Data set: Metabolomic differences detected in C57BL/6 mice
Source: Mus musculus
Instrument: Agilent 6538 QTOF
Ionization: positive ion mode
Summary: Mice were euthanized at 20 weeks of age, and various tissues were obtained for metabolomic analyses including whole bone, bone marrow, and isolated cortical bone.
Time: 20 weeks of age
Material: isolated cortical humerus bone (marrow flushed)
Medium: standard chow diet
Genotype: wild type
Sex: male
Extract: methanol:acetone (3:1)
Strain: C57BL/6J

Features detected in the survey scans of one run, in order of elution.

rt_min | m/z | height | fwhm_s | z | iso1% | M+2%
1.91 | 779.575 | 2.3e3 | 11 | - | - | -
1.91 | 329.043 | 1.9e3 | 8 | - | - | -
1.91 | 394.234 | 1.7e3 | 10 | - | - | -
1.91 | 312.033 | 1.4e3 | 12 | - | - | -
1.93 | 133.084 | 8.0e3 | 19 | - | - | -
1.93 | 429.163 | 7.1e3 | 19 | - | - | -
1.93 | 240.149 | 7.1e3 | 16 | - | - | -
1.93 | 298.340 | 4.9e3 | 25 | 1 | 26 | -
1.93 | 388.743 | 2.8e3 | 8 | - | - | -
1.93 | 398.978 | 2.8e3 | 10 | - | - | -
1.93 | 291.133 | 2.3e3 | 15 | - | - | -
1.93 | 101.058 | 2.2e3 | 29 | - | - | -
1.93 | 273.160 | 2.0e3 | 16 | - | - | -
1.93 | 344.926 | 1.6e3 | 8 | - | - | -
1.93 | 327.379 | 1.6e3 | 7 | - | - | -
1.93 | 383.011 | 1.6e3 | 25 | - | - | -
1.96 | 139.104 | 7.6e3 | 12 | - | - | -
1.96 | 338.983 | 5.0e3 | 12 | - | - | -
1.96 | 385.137 | 4.7e3 | 35 | - | - | -
1.96 | 422.939 | 3.5e3 | 19 | - | - | -
1.96 | 502.315 | 3.4e3 | 12 | - | - | -
1.96 | 277.100 | 3.1e3 | 11 | - | - | -
1.96 | 377.207 | 2.7e3 | 23 | - | - | -
1.96 | 444.397 | 2.1e3 | 27 | - | - | -
1.96 | 298.046 | 2.0e3 | 27 | - | - | -
1.98 | 970.653 | 5.1e3 | 14 | 1 | 57 | -
1.98 | 576.351 | 4.9e3 | 12 | - | - | -
1.98 | 575.116 | 4.8e3 | 19 | - | - | -
1.98 | 942.623 | 2.9e3 | 16 | - | - | -
1.98 | 406.944 | 2.8e3 | 14 | - | - | -
1.98 | 678.892 | 2.7e3 | 19 | - | - | -
1.98 | 882.854 | 2.4e3 | 15 | - | - | -
1.98 | 896.616 | 2.3e3 | 16 | 1 | 74 | -
1.98 | 431.270 | 2.0e3 | 11 | - | - | -
1.98 | 950.842 | 1.8e3 | 18 | - | - | -
1.98 | 561.099 | 1.7e3 | 14 | - | - | -
1.98 | 231.117 | 1.5e3 | 12 | - | - | -
2.00 | 507.128 | 7.8e3 | 20 | 1 | 29 | -
2.00 | 372.238 | 7.5e3 | 27 | - | - | -
2.00 | 702.850 | 7.4e3 | 12 | - | - | -
